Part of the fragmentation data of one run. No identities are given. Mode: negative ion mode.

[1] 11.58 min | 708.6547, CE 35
<10%: 288.8382 454.4065 540.9562
10-50%: 372.7067 538.3789 622.0725
>50%: 540.3552 624.3448

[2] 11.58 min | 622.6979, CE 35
<10%: 286.8195 369.9689 537.7060
10-50%: 454.0263
>50%: 538.4188

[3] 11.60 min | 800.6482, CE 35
<10%: 516.9786 647.9988 740.2435
10-50%: 548.2496 632.2581
>50%: 464.3819 716.3565

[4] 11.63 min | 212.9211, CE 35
>50%: 128.9762

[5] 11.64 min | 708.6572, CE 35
<10%: 454.4577 456.5004 464.9365 520.9520 538.3685 550.7375 561.0699 563.8818 565.9131
10-50%: 372.2915 496.6569 539.9210 560.1998 623.5975 632.6898 662.6803
>50%: 540.5788 624.4882

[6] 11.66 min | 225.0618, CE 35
>50%: 178.9743

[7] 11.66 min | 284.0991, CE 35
<10%: 207.9735 240.2055 254.1355 266.0841
10-50%: 104.0878 140.1372 239.1825 256.1211 268.2490
>50%: 182.0016 269.0379

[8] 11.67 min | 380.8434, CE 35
<10%: 128.9443 133.1394 154.0003 171.0385 235.0312 268.1562 269.8441 274.7914 276.8579 280.8178 282.1426 283.1286 297.3253 318.8120 361.7228
10-50%: 296.7106 338.8636 342.1375 363.0083
>50%: 170.0195 172.0455 363.9637

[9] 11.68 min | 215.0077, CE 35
<10%: 140.0147 153.0372
>50%: 130.9672

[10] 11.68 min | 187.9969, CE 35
10-50%: 131.0542
>50%: 104.0154

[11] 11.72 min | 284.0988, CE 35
<10%: 131.0834 183.0694 194.0303 195.2089 199.9626 213.0060 228.2614 238.1732 248.1378 266.1678 267.0255
10-50%: 132.1154 134.0656 240.2043 245.9460 255.9286 265.2577 268.0984
>50%: 103.9888 182.1581 269.2048

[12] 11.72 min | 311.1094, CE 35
<10%: 129.0844 166.8148 190.9724 193.0237 240.2496 252.7665 267.2063 267.9972 270.0104 283.2325 295.1103 296.1577
10-50%: 179.0649 182.9032 239.0748 250.7462 268.9789 293.2069
>50%: 237.0800

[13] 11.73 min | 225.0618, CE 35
>50%: 179.0426

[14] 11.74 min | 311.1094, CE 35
>50%: 182.9304 185.7881 228.1345 284.1962

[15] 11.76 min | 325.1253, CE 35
<10%: 112.9496 130.8410 175.0919 183.1671 247.1242 307.1833
10-50%: 265.0709
>50%: 193.0054

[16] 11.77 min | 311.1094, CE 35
<10%: 141.1435 211.2534 239.9000 266.9901 268.2570 269.1457 270.1731 295.9420
10-50%: 179.1082 183.0799 183.9981 239.0500 250.8615 293.2906
>50%: 237.1519

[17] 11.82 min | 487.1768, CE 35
<10%: 329.1835
>50%: 145.0879 341.2249

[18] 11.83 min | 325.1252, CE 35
<10%: 113.0152 163.0624 182.7992 247.2198 306.8777 310.3496
10-50%: 131.0091 265.1257
>50%: 192.9757

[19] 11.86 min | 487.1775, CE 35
>50%: 145.0636 341.1316

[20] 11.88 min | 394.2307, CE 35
<10%: 127.0043 127.9736 173.1801
>50%: 145.0104

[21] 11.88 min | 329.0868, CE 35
<10%: 108.9674 127.0574 128.0230
>50%: 145.0606

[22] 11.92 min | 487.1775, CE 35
>50%: 145.0464 341.1458

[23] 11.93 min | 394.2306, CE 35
<10%: 127.0839 127.9408
>50%: 145.0202

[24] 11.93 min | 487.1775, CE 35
<10%: 322.9695
10-50%: 146.0467
>50%: 145.0082 341.1295 342.1848

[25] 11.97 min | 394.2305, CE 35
<10%: 127.1622
>50%: 145.0123

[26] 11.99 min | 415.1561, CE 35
10-50%: 131.0940 149.0311 340.9284
>50%: 269.1603

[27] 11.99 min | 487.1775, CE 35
<10%: 159.0422 165.9603 176.2135 178.8940 305.0279 450.4736 470.1061
10-50%: 146.1605
>50%: 145.0952 341.6677 342.2895

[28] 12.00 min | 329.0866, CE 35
<10%: 126.9986
>50%: 145.0301

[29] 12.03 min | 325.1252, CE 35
<10%: 112.9473 130.9131
10-50%: 145.0855
>50%: 192.9872 265.1409

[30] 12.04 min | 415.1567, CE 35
10-50%: 302.2558
>50%: 179.0296 251.1419 343.1711 396.7977

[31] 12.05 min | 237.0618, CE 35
10-50%: 129.0423 219.0736
>50%: 86.9780

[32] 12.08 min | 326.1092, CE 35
<10%: 101.9911 122.1274 131.0127 145.1200 196.9920 208.1362 225.1768 241.2942 264.8409
10-50%: 146.1385 162.9680 183.1161 193.0504 251.1252 308.1016
>50%: 194.0852 250.1522 266.0764

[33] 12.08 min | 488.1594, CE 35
<10%: 165.1668 188.0645 219.1829 237.1654 245.1546 323.0186 324.2863 398.2052 416.0600
10-50%: 179.2203 305.1124
>50%: 145.0591 145.9511 341.1432 342.1349

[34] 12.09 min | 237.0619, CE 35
10-50%: 129.0588 218.9278
>50%: 86.9265

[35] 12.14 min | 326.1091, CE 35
<10%: 128.0962 170.0654 184.1309 186.9370 193.1000 215.1712 224.7901 238.9998 251.0304 265.0102 268.0804 296.0448 307.6769
10-50%: 145.1092 194.0401 266.1486
>50%: 146.1180 182.9544

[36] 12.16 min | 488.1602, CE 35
<10%: 179.1835 233.1647 444.1712
10-50%: 281.9479 341.1911 341.8801
>50%: 145.8745

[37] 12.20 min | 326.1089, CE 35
<10%: 128.0124 131.0041 185.0337 193.8993 197.0850 198.1163 226.1257 240.1848 251.1169 261.1202 265.1426 281.1923
10-50%: 145.0256 184.0155 193.0058 266.0710
>50%: 146.0251 182.9707

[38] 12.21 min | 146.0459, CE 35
<10%: 102.0119
>50%: 127.9786

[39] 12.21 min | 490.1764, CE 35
<10%: 471.9579
10-50%: 343.1336 344.1614
>50%: 146.0986

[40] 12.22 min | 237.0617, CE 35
10-50%: 129.0039 219.0814
>50%: 86.8961

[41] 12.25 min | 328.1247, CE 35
<10%: 128.0896
10-50%: 145.0219
>50%: 146.0773

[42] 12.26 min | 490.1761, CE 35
<10%: 354.0124
10-50%: 344.2554
>50%: 146.0503 343.2434

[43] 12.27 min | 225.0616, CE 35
>50%: 180.9838

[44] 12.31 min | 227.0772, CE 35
>50%: 181.0748

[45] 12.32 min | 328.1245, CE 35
<10%: 126.9386 127.9723 236.9821
>50%: 145.0016 145.9870

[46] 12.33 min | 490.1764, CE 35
10-50%: 344.1758
>50%: 146.0734 343.1642

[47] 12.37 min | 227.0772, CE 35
>50%: 180.9962

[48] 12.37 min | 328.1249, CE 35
<10%: 128.0078 237.0166 309.1428
10-50%: 145.0134
>50%: 146.0255

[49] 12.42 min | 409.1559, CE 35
10-50%: 175.1611 185.8258 288.9293 311.2282 325.0949 360.8518 363.2961 370.9803 391.4832
>50%: 184.1121

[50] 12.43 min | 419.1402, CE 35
<10%: 179.1019 221.1099 319.1291 345.4185 358.9651 371.1949
10-50%: 300.0746
>50%: 237.1582 343.2474

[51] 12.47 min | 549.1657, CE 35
>50%: 503.1739

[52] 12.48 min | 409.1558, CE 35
10-50%: 184.1531 244.8428 373.2734 378.9826
>50%: 186.9870 288.9695 294.1451

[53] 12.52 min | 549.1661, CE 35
>50%: 503.2037

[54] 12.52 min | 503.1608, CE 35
<10%: 161.0481 262.9292
10-50%: 179.0471 221.0840 249.0702 341.1664
>50%: 323.1549

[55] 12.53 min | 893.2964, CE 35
10-50%: 660.0272 678.8175 738.8355
>50%: 346.0516 356.2217 389.0994 503.2913 508.7969 708.3740 779.9995

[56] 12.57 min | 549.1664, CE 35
>50%: 503.1484

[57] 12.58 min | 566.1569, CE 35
<10%: 324.1507 404.2795
10-50%: 323.1066
>50%: 503.1840

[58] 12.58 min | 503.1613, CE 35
<10%: 143.0429 161.0166 485.2643
10-50%: 179.0134 221.1276 249.1472 341.1871
>50%: 323.1007

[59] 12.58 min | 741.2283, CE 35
<10%: 396.2820
10-50%: 219.2721 502.2667
>50%: 237.2207

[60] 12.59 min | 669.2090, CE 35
>50%: 609.2397

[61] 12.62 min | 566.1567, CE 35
<10%: 322.9582 404.1547
>50%: 503.2153

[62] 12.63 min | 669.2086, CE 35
10-50%: 259.2834 504.2598 545.3122 553.6394
>50%: 502.7982 503.4356

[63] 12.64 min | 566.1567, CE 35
<10%: 324.1642 404.1971
>50%: 503.1180

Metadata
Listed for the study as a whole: Petroselinum crispum, blank sample
Instrument: LTQ-FT (Thermo Fisher Scientific)
Sample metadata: organism: Petroselinum crispum; tissue: shoot; cultivar: Paramount
Dataset: LC-MS analysis of parsley
